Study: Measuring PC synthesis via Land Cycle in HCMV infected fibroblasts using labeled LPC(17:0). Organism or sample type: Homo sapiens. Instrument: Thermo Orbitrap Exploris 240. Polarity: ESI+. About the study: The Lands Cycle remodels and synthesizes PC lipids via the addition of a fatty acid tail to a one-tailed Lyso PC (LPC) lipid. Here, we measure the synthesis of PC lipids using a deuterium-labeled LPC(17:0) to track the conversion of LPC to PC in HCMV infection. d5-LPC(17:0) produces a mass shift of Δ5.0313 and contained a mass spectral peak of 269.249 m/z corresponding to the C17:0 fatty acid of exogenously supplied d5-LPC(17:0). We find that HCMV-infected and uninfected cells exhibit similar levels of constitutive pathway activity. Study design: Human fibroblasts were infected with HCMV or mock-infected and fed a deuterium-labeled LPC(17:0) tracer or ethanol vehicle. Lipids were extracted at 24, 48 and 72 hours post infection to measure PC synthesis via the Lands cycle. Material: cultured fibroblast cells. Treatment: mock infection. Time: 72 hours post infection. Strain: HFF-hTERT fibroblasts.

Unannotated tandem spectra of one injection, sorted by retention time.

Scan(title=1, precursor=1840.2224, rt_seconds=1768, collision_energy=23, peaks=[(1819.1761, 752), (1711.8618, 690), (1464.8269, 741), (1250.4131, 749), (1014.9431, 628), (936.3179, 670), (647.0161, 664), (549.0192, 612), (397.9509, 630), (314.3085, 705), (228.9688, 716), (226.8784, 630), (202.0892, 999), (157.5224, 704)])

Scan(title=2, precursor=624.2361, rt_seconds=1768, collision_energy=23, peaks=[(578.7346, 512), (548.8148, 563), (343.6685, 618), (300.1538, 594), (228.0768, 523), (202.0893, 999)])

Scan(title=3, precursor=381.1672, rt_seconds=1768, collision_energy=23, peaks=[(381.1668, 999), (202.0893, 111), (180.0918, 62), (146.1795, 62)])

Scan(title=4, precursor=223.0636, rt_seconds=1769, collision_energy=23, peaks=[(223.0632, 999), (69.8792, 175)])

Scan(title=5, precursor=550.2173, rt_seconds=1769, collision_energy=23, peaks=[(237.2112, 832), (228.9632, 999), (200.8787, 957), (193.7731, 783), (137.1454, 844), (87.9819, 824), (62.0842, 864)])

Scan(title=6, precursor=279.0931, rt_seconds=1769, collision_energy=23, peaks=[(279.0936, 999), (228.9683, 88), (205.0383, 68), (61.9197, 68)])

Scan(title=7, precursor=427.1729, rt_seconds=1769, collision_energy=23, peaks=[(427.1720, 999), (384.2871, 174), (228.9705, 342), (228.9581, 223), (219.0047, 167), (202.0893, 361), (159.8005, 151), (138.0535, 139), (137.9288, 162), (106.9774, 155), (63.0348, 157)])

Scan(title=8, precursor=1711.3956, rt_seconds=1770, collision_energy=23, peaks=[(800.2631, 590), (460.0303, 520), (405.0550, 527), (386.4442, 463), (383.3884, 562), (263.2938, 450), (228.9707, 648), (202.0892, 999), (178.2135, 471)])

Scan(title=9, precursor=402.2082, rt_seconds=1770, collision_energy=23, peaks=[(239.3245, 970), (179.3267, 816), (127.7145, 864), (110.3237, 821), (88.9784, 999), (68.0377, 838), (62.4574, 747), (57.9584, 778), (56.3997, 856), (52.7315, 737), (52.2532, 715)])

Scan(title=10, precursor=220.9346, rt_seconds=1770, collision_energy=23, peaks=[(99.9934, 246), (90.9768, 999), (83.0103, 228)])

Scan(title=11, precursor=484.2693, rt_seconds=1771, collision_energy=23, peaks=[(484.2737, 599), (228.9701, 224), (213.0751, 202), (203.0849, 999), (96.9408, 200), (53.9490, 236)])

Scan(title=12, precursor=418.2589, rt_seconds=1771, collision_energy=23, peaks=[(335.4263, 863), (307.8609, 971), (217.9408, 880), (103.8626, 809), (88.3269, 868), (77.5125, 976), (70.7009, 924), (68.7777, 820), (64.7898, 981), (63.8174, 989), (51.4446, 999)])
